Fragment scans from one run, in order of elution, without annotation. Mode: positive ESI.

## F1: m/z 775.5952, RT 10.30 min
#Product m/z,height
184.0730,47
185.0760,3
203.0520,2
772.0272,2
772.2666,4
772.5211,3
772.7667,3
775.5905,100

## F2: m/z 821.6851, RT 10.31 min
#Product m/z,height
184.0737,2
203.0551,2
323.2919,2
523.4684,2
819.6226,5
819.7976,2
820.0569,4
821.6843,100

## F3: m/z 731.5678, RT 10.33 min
#Product m/z,height
117.0875,2
184.0729,14
203.0550,4
308.2983,3
339.2886,19
340.2898,3
392.2904,2
589.5444,4
731.5623,100

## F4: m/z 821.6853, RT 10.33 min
#Product m/z,height
117.0912,2
819.6143,5
819.8005,3
820.0480,3
821.6865,100

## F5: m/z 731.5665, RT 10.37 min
#Product m/z,height
135.1118,2
184.0733,6
307.3035,2
339.2877,20
340.2965,5
392.2932,3
731.5665,100

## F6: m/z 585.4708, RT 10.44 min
#Product m/z,height
203.0488,1
289.1725,2
455.9823,2
558.0176,13
585.4714,100

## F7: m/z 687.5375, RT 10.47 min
#Product m/z,height
108.0870,4
175.1335,3
190.9023,4
191.9088,2
203.0518,5
233.1758,2
687.5397,100

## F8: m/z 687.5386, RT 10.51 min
#Product m/z,height
190.9013,12
203.0538,5
687.5411,100

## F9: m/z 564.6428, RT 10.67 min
#Product m/z,height
203.0488,2
282.2826,2
299.3041,1
310.3146,2
368.4230,2
396.4625,2
561.3977,2
562.4036,1
562.6250,1
564.6442,100

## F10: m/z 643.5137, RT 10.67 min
#Product m/z,height
640.4033,8
643.5120,100

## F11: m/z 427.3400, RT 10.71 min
#Product m/z,height
80.9489,3
203.0522,5
427.3409,100

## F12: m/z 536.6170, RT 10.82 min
#Product m/z,height
203.0529,32
204.0530,2
281.3063,2
282.2801,10
300.3074,2
318.7917,3
336.8015,4
354.8158,3
363.7931,4
365.1039,3
368.4248,3
371.1618,2
381.8041,8
426.7995,3
489.8064,4
533.3832,2
536.6137,100

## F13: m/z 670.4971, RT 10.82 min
#Product m/z,height
289.1624,7
667.6101,6
670.4988,100

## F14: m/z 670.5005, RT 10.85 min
#Product m/z,height
289.1508,4
323.2939,4
667.4012,5
667.6121,5
670.5001,100

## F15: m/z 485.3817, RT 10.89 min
#Product m/z,height
485.3803,100

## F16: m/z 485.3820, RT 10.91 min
#Product m/z,height
485.3807,100

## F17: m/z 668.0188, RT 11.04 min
#Product m/z,height
289.1609,14
323.2938,13
529.8828,8
622.0331,10
665.6074,100
665.9565,13
666.2141,13
666.4607,26

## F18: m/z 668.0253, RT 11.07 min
#Product m/z,height
257.1927,7
377.2204,9
665.6047,100
665.9524,7
666.2038,23
666.4503,18

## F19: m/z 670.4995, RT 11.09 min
#Product m/z,height
203.0522,4
257.1973,3
289.1561,3
323.2899,3
371.2358,3
667.5336,3
670.4982,100

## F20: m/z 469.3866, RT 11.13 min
#Product m/z,height
203.0522,5
466.5341,30
467.5411,15
469.3878,100

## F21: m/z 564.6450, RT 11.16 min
#Product m/z,height
214.2588,1
282.2820,2
396.4597,2
564.6476,100

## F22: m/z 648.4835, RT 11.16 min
#Product m/z,height
323.2946,7
365.1012,7
645.4898,35
646.4964,18
648.4874,100

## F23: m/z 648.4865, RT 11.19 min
#Product m/z,height
645.4932,29
646.4844,12
648.4885,100

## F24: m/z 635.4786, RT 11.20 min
#Product m/z,height
203.0510,7
297.2766,5
365.1018,6
632.4756,7
633.4744,9
635.4794,100

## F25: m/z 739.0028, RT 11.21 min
#Product m/z,height
108.0865,12
186.1249,17
410.2565,17
526.3325,12
641.4169,14
671.4418,13
700.4749,13
735.5042,12
736.4847,19
739.0035,100

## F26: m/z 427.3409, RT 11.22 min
#Product m/z,height
203.0519,7
425.2878,4
427.3397,100

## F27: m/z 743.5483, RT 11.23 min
#Product m/z,height
117.0920,6
323.2980,6
333.1841,8
377.2111,5
435.2742,11
739.4923,11
739.7535,21
739.9993,11
740.2488,12
740.5174,6
740.9727,5
741.4834,8
743.5480,100

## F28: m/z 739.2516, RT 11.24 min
#Product m/z,height
323.2968,7
410.2528,7
438.2991,6
468.2976,7
512.6711,7
583.8959,7
641.9426,7
736.5093,14
736.6912,6
737.0717,7
737.5016,12
739.2500,100

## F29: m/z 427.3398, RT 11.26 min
#Product m/z,height
203.0557,8
427.3390,100

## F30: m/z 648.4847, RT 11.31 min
#Product m/z,height
645.4910,22
646.4984,9
648.4858,100

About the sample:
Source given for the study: food metagenome
Acquired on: maXis
Study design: Untargeted LC-MS/MS metabolomics of non-fermented liquid foods and beverages such as sauces, juices, milks and sodas, from the Global FoodOmics project. Samples are ethanol extracts of diverse food items, with blanks and a standard mix as controls.
Material: beverage_nondairy_fermented_tea_flavored
Extract: ethanol
Method: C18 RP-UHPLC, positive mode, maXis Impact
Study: GFOP - Food - Plate8 normalLQ
Tags: Global FoodOmics, GFOP, food, beverage, liquid, metabolome
